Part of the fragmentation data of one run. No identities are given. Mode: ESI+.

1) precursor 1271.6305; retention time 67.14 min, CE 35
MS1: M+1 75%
{"mzs": [410.237, 781.495, 801.772, 949.379, 1077.994, 1090.711, 1253.477], "intensities": [386, 408, 280, 279, 999, 656, 999]}

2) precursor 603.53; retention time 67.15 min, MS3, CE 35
{"mzs": [172.776, 237.073, 247.446, 265.385, 282.027, 339.234, 493.719, 529.543, 547.292, 591.073], "intensities": [41, 105, 109, 999, 30, 81, 133, 32, 87, 202]}

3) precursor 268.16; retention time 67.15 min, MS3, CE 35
{"mzs": [212.036, 252.096], "intensities": [999, 56]}

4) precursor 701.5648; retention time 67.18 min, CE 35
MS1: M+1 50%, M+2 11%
{"mzs": [299.249, 337.207, 364.410, 470.264, 553.492, 570.065, 639.766, 665.013, 682.858, 683.662], "intensities": [60, 217, 999, 152, 132, 134, 55, 155, 108, 182]}

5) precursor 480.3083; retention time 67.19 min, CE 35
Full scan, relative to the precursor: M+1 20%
{"mzs": [339.390, 462.260], "intensities": [999, 66]}

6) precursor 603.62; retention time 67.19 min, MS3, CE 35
{"mzs": [245.555, 247.293, 265.264, 339.389, 529.643], "intensities": [171, 228, 999, 234, 152]}

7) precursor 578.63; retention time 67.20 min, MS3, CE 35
{"mzs": [224.077, 239.417, 242.313, 265.265, 321.126, 322.560, 487.870, 540.157, 560.996], "intensities": [123, 999, 167, 969, 112, 160, 187, 212, 249]}

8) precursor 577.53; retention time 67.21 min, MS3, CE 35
{"mzs": [238.863, 247.195, 266.439, 267.450, 321.275, 503.654], "intensities": [218, 999, 253, 161, 691, 222]}

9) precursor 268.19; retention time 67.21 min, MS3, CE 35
{"mzs": [183.976, 212.052, 252.191], "intensities": [23, 999, 68]}

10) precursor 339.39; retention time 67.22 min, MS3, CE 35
{"mzs": [109.097, 121.024, 122.966, 135.135, 149.101, 163.227, 165.193, 205.071, 247.179, 265.286], "intensities": [91, 335, 103, 212, 149, 79, 175, 119, 359, 999]}

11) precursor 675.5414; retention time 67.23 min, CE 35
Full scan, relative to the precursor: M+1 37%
{"mzs": [381.464, 473.429, 495.411, 509.051, 625.569, 627.245, 628.966, 638.926, 657.415, 666.365], "intensities": [106, 164, 116, 135, 392, 149, 234, 153, 999, 634]}

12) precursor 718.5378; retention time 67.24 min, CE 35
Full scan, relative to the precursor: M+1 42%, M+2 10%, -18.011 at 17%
{"mzs": [577.529, 578.605, 599.334, 611.926], "intensities": [760, 999, 20, 22]}

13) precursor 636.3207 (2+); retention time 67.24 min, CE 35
{"mzs": [313.170, 390.214, 553.759, 570.448, 594.755, 754.902, 882.511, 953.495, 959.151, 1106.211], "intensities": [197, 325, 132, 166, 97, 93, 999, 607, 413, 775]}

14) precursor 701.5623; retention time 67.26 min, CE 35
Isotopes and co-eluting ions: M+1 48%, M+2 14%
{"mzs": [337.215, 338.290, 364.373, 365.375, 553.386, 627.297, 642.328, 682.392, 683.518, 684.389], "intensities": [143, 297, 999, 657, 109, 110, 123, 118, 274, 175]}

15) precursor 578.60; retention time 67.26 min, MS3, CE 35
{"mzs": [167.252, 187.161, 239.303, 247.509, 265.215, 266.281, 279.360, 346.496, 504.413], "intensities": [140, 311, 611, 76, 999, 429, 108, 153, 229]}

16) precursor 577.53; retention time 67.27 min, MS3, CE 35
{"mzs": [239.093, 247.406, 265.247, 297.513, 303.451, 321.526], "intensities": [566, 310, 999, 268, 336, 210]}

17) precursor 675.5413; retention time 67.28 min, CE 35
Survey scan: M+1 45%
{"mzs": [441.710, 459.325, 522.122, 545.707, 577.539, 639.295, 657.424, 658.107, 662.838, 666.385], "intensities": [487, 152, 245, 177, 152, 198, 999, 418, 668, 173]}

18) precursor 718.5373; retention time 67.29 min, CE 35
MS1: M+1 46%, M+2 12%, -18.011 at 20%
{"mzs": [577.462, 578.592, 684.602], "intensities": [765, 999, 21]}

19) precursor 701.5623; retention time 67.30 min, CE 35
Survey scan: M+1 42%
{"mzs": [336.916, 364.319, 365.381, 397.459, 520.129, 555.113, 569.259, 666.254, 683.134, 684.090], "intensities": [144, 999, 299, 62, 79, 62, 94, 70, 230, 183]}

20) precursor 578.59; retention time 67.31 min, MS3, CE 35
{"mzs": [164.158, 239.407, 247.354, 248.430, 265.195, 266.204, 322.153, 353.586], "intensities": [999, 231, 157, 309, 407, 281, 109, 211]}

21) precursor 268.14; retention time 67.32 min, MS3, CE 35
{"mzs": [184.116, 212.066, 252.150], "intensities": [23, 999, 57]}

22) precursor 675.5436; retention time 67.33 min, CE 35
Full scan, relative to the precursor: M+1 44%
{"mzs": [365.152, 379.115, 506.970, 589.452, 608.389, 617.603, 639.133, 643.129, 657.535, 666.511], "intensities": [113, 194, 200, 192, 202, 147, 191, 471, 999, 110]}

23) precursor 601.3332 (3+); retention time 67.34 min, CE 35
{"mzs": [489.185, 518.545, 538.416, 545.103, 560.307, 582.127, 583.139, 638.601, 730.986, 816.979], "intensities": [79, 62, 158, 999, 79, 95, 96, 48, 59, 335]}

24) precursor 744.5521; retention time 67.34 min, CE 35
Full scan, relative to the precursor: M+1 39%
{"mzs": [322.295, 520.752, 603.067, 603.849, 604.570, 638.754, 689.606, 706.004, 715.824], "intensities": [23, 23, 58, 168, 999, 51, 38, 45, 53]}

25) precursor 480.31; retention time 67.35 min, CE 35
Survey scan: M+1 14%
{"mzs": [339.332, 462.309], "intensities": [999, 109]}

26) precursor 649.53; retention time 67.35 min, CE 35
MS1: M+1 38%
{"mzs": [184.005, 196.999, 307.268, 500.445, 540.609, 571.162, 603.417, 605.299, 631.152, 633.031], "intensities": [659, 60, 68, 183, 58, 138, 138, 81, 240, 999]}

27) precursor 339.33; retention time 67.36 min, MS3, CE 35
{"mzs": [110.887, 125.090, 135.160, 149.040, 161.193, 163.183, 177.285, 205.192, 247.208, 265.247], "intensities": [200, 198, 210, 211, 243, 96, 243, 118, 497, 999]}

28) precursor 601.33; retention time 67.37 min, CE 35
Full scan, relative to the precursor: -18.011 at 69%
{"mzs": [274.052, 343.318, 436.708, 449.165, 467.491, 507.928, 545.115, 569.539, 584.269, 588.564], "intensities": [97, 163, 207, 186, 134, 69, 999, 96, 102, 111]}

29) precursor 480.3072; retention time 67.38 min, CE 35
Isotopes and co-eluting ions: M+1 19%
{"mzs": [339.411, 461.667, 462.307], "intensities": [999, 27, 124]}

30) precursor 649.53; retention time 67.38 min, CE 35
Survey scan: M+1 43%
{"mzs": [184.192, 351.120, 389.055, 517.390, 569.181, 591.292, 601.630, 613.403, 631.914, 640.082], "intensities": [999, 248, 177, 136, 223, 101, 386, 108, 528, 156]}

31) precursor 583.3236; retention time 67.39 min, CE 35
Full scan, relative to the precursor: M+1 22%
{"mzs": [253.208, 267.163, 537.749, 547.358, 558.879, 564.744, 565.407, 568.340, 571.059, 574.174], "intensities": [64, 66, 56, 152, 58, 71, 999, 47, 110, 52]}

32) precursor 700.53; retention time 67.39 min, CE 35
{"mzs": [337.245, 364.351, 455.421, 554.491, 568.066, 569.509, 595.487, 656.998, 666.322, 682.437], "intensities": [327, 999, 25, 31, 69, 43, 24, 128, 27, 294]}

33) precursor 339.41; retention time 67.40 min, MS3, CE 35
{"mzs": [121.126, 135.125, 138.991, 149.024, 151.036, 163.113, 165.145, 181.376, 247.336, 265.316], "intensities": [109, 383, 165, 262, 157, 249, 189, 121, 999, 915]}

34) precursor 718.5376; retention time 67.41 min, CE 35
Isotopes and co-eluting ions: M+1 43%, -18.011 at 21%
{"mzs": [577.495], "intensities": [999]}

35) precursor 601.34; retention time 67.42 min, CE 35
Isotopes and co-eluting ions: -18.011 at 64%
{"mzs": [247.027, 410.846, 427.158, 465.170, 467.668, 502.056, 545.170, 555.778, 582.333, 583.273], "intensities": [65, 73, 66, 72, 83, 93, 999, 67, 95, 178]}

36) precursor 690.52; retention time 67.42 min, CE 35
{"mzs": [473.179, 510.743, 527.556, 531.490, 549.547, 558.991, 563.680, 624.047, 654.172, 673.280], "intensities": [125, 54, 55, 52, 999, 57, 46, 46, 51, 44]}

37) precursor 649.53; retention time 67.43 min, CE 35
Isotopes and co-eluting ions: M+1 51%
{"mzs": [184.085, 288.970, 425.273, 459.379, 588.004, 594.401, 626.016, 630.331, 632.361], "intensities": [459, 284, 803, 304, 253, 165, 999, 226, 219]}

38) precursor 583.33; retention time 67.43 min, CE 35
{"mzs": [313.300, 341.275, 432.906, 539.155, 541.530, 547.535, 550.224, 555.501, 565.480, 573.514], "intensities": [98, 231, 79, 72, 82, 144, 90, 207, 999, 72]}

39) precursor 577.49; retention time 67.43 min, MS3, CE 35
{"mzs": [191.150, 239.017, 247.487, 265.266, 285.253, 321.072, 405.205, 502.679, 503.403, 559.416], "intensities": [49, 337, 95, 999, 27, 47, 67, 77, 52, 45]}

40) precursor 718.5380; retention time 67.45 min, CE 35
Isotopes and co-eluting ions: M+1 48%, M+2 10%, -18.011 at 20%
{"mzs": [577.017, 577.647], "intensities": [70, 999]}

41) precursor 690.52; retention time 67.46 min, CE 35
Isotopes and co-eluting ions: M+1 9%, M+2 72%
{"mzs": [416.427, 541.998, 549.551, 570.413, 633.167, 635.245, 643.988, 657.508, 672.213, 673.196], "intensities": [25, 31, 999, 61, 29, 47, 27, 48, 142, 35]}

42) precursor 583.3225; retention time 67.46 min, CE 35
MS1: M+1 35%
{"mzs": [459.249, 467.941, 509.089, 533.532, 544.171, 547.345, 551.544, 555.237, 565.280, 566.124], "intensities": [48, 31, 31, 37, 58, 44, 39, 77, 999, 45]}

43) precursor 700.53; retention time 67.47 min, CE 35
{"mzs": [337.253, 362.670, 364.362, 532.227, 568.946, 624.750, 665.125, 670.350, 680.848, 682.942], "intensities": [126, 33, 999, 28, 109, 34, 40, 93, 29, 113]}

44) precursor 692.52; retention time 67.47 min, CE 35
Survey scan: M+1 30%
{"mzs": [551.555, 604.805, 620.537, 629.627, 650.715, 656.166, 665.993], "intensities": [999, 20, 31, 21, 62, 20, 31]}

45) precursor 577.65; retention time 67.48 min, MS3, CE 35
{"mzs": [183.202, 239.223, 247.125, 248.508, 265.248, 321.265, 339.561, 391.378, 405.211, 503.990], "intensities": [312, 999, 255, 139, 730, 273, 369, 402, 317, 876]}

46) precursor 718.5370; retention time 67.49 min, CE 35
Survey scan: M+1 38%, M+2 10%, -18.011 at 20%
{"mzs": [577.512], "intensities": [999]}

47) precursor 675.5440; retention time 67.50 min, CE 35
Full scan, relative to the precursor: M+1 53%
{"mzs": [287.993, 360.249, 457.197, 505.678, 561.120, 640.046, 643.378, 657.727, 658.558, 667.221], "intensities": [176, 996, 149, 192, 848, 355, 365, 516, 999, 198]}

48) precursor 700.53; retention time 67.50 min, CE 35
{"mzs": [337.356, 364.347, 451.494, 531.426, 564.015, 591.947, 663.637, 665.399, 679.976, 682.466], "intensities": [173, 999, 28, 28, 61, 23, 71, 22, 28, 239]}

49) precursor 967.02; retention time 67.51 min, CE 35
{"mzs": [626.632, 673.686, 682.443, 752.571, 753.868, 880.559, 903.171, 922.462, 936.460, 948.690], "intensities": [193, 242, 136, 220, 159, 625, 863, 515, 999, 289]}

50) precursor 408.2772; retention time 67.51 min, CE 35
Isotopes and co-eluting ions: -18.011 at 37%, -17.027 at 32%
{"mzs": [149.062, 206.921, 242.829, 265.296, 335.117, 359.326, 391.321], "intensities": [284, 285, 600, 477, 309, 999, 314]}

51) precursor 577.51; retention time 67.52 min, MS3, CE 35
{"mzs": [163.241, 191.167, 239.265, 247.128, 265.213, 289.674, 295.044, 311.350, 323.538, 353.772], "intensities": [100, 97, 88, 392, 999, 162, 95, 88, 95, 112]}

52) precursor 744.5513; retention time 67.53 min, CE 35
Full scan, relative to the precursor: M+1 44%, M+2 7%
{"mzs": [603.516], "intensities": [999]}

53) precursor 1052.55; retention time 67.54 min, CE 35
{"mzs": [491.391, 570.268, 643.584, 735.395, 788.443, 806.279, 807.635, 833.484, 869.552, 887.477], "intensities": [192, 94, 95, 999, 60, 331, 111, 73, 102, 366]}

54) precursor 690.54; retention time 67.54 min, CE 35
{"mzs": [306.823, 475.499, 533.789, 549.508, 554.902, 559.056, 610.452, 642.480, 654.203, 672.658], "intensities": [23, 71, 34, 999, 35, 33, 32, 36, 49, 72]}

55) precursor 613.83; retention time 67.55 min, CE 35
{"mzs": [203.176, 254.192, 338.882, 451.078, 469.363, 491.002, 590.209, 595.740, 596.562, 601.443], "intensities": [159, 145, 160, 159, 278, 228, 445, 184, 999, 760]}

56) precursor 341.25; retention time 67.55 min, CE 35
{"mzs": [135.120, 177.183, 215.035, 243.023, 245.225, 249.288, 307.160, 323.241, 323.874, 329.805], "intensities": [24, 24, 34, 27, 36, 53, 29, 999, 32, 28]}

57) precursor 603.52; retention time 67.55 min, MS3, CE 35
{"mzs": [243.304, 247.134, 265.331, 345.743, 389.458, 493.331], "intensities": [101, 147, 999, 167, 104, 178]}

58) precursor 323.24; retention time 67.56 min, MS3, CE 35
{"mzs": [163.174, 169.077, 173.077, 183.514, 241.312, 245.444, 247.271, 267.336, 281.115, 305.300], "intensities": [182, 400, 215, 357, 188, 349, 334, 435, 410, 999]}

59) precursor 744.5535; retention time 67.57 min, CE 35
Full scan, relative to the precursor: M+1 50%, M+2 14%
{"mzs": [603.561], "intensities": [999]}

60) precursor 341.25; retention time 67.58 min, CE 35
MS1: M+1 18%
{"mzs": [109.023, 245.276, 247.225, 284.261, 305.250, 323.270, 323.926], "intensities": [26, 23, 21, 20, 21, 999, 29]}

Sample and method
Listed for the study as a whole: food metagenome, blank sample
MS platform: LTQ-FT (Thermo Fisher Scientific)
Run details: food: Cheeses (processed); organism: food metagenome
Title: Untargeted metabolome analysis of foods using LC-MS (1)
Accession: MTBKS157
